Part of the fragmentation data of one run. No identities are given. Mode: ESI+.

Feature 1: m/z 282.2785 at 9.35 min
>30%	282.275
10-30%	95.082, 109.105, 114.089, 172.085, 237.157, 237.227
<10%	264.234

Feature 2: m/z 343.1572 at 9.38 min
>30%	163.074
10-30%	123.081, 137.098, 187.021, 197.159, 222.233, 266.913, 277.255, 279.171, 311.093, 324.191, 325.201, 341.222, 341.259, 343.153
<10%	151.074, 265.954, 268.813

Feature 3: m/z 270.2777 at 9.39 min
>30%	97.098, 109.096, 135.127, 229.222, 230.119, 233.151, 251.175, 251.192
10-30%	253.167

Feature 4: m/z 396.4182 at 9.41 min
>30%	396.415
10-30%	98.108, 299.153, 361.200
<10%	99.075, 124.080, 125.096, 151.107, 191.169, 192.788, 199.086, 207.143, 241.210, 309.161, 329.324, 377.238, 379.301, 394.351

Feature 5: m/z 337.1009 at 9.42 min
>30%	337.097
10-30%	97.108, 167.094, 169.127, 183.110, 223.075, 282.290, 294.099, 318.248, 319.298, 321.309, 335.151
<10%	335.215

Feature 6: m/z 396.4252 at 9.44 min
>30%	396.425
10-30%	100.118, 158.092, 295.207
<10%	137.113, 145.090, 149.117, 157.093, 163.104, 193.086, 199.069, 361.368, 372.220, 379.283, 379.323

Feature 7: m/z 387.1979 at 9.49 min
>30%	387.196
10-30%	99.041, 124.087, 169.122, 189.111, 195.133, 309.202, 323.267, 325.195, 352.201, 368.265, 385.282
<10%	223.097, 321.311, 339.866, 341.199, 342.278, 342.339, 363.996, 385.200

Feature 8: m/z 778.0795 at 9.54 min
>30%	561.968, 693.979, 694.999, 736.039, 778.084
10-30%	99.082, 162.959, 175.136, 203.123, 225.932, 228.916, 255.946, 274.261, 281.251, 309.271, 311.288, 429.076, 449.949, 521.943, 528.359, 541.963, 545.000

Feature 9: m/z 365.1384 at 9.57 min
>30%	157.090, 189.158, 221.148, 237.092, 251.200, 301.287, 328.230, 329.282
10-30%	166.858, 307.150

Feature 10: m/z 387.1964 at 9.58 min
>30%	101.071, 113.060, 155.110, 157.084, 237.145, 281.238, 306.163, 311.185, 327.082, 327.215, 353.213, 385.176, 385.254, 385.294
10-30%	223.146

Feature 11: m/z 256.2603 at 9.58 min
>30%	256.263
10-30%	194.055, 198.112, 199.129
<10%	227.131

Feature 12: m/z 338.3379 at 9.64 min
>30%	338.338
10-30%	121.097, 151.144, 169.045, 180.187, 226.214, 267.128, 278.182, 316.021, 321.208, 321.314
<10%	169.087, 304.299, 321.150

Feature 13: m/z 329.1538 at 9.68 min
>30%	123.116, 329.155
10-30%	101.060, 111.081, 165.082, 219.127, 235.897, 260.881, 268.145, 270.275, 311.090, 327.243

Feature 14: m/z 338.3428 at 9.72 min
>30%	133.096, 195.177, 202.107, 217.191, 235.136, 261.193, 263.236, 298.986, 321.380, 336.158, 336.323
10-30%	111.974

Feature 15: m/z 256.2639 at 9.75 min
>30%	211.109

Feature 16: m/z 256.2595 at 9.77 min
>30%	256.263
<10%	198.182, 254.244

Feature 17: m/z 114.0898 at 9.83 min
>30%	114.089
10-30%	97.064

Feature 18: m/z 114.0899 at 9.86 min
>30%	114.091
10-30%	114.074
<10%	114.198

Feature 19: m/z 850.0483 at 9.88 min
>30%	808.003, 850.043
10-30%	675.974
<10%	173.075, 173.996, 189.109, 246.920, 276.975, 299.923, 317.939, 335.148, 335.955, 439.231, 456.178, 480.981, 481.210, 524.969, 565.570, 566.942, 584.001, 744.067, 809.014

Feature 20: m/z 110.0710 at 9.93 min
>30%	109.086, 110.070

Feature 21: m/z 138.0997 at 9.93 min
>30%	138.101
10-30%	137.104

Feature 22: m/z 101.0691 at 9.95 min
>30%	101.069
<10%	94.948

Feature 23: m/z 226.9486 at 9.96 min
>30%	116.971, 140.995, 145.953, 161.969, 184.982, 186.978
10-30%	95.084, 100.965, 119.965, 126.968, 139.978, 141.990, 143.959, 159.097, 163.960, 166.114, 179.978, 181.975, 198.021, 211.215, 223.934
<10%	202.967

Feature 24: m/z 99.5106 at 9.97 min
>30%	87.003, 88.001
10-30%	97.012

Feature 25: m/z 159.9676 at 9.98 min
>30%	97.966, 141.955, 159.965
10-30%	90.945, 114.955, 115.972, 131.978, 157.017
<10%	149.979

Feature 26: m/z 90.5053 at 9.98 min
>30%	87.004
10-30%	88.007
<10%	87.450, 88.182

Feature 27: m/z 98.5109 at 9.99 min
>30%	77.999, 87.004, 88.025, 90.951
10-30%	91.953, 96.005, 97.002
<10%	89.863

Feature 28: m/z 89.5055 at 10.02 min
>30%	87.003
10-30%	77.998
<10%	76.892, 86.003, 88.005

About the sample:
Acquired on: maXis
Sample: run type: blank
Study: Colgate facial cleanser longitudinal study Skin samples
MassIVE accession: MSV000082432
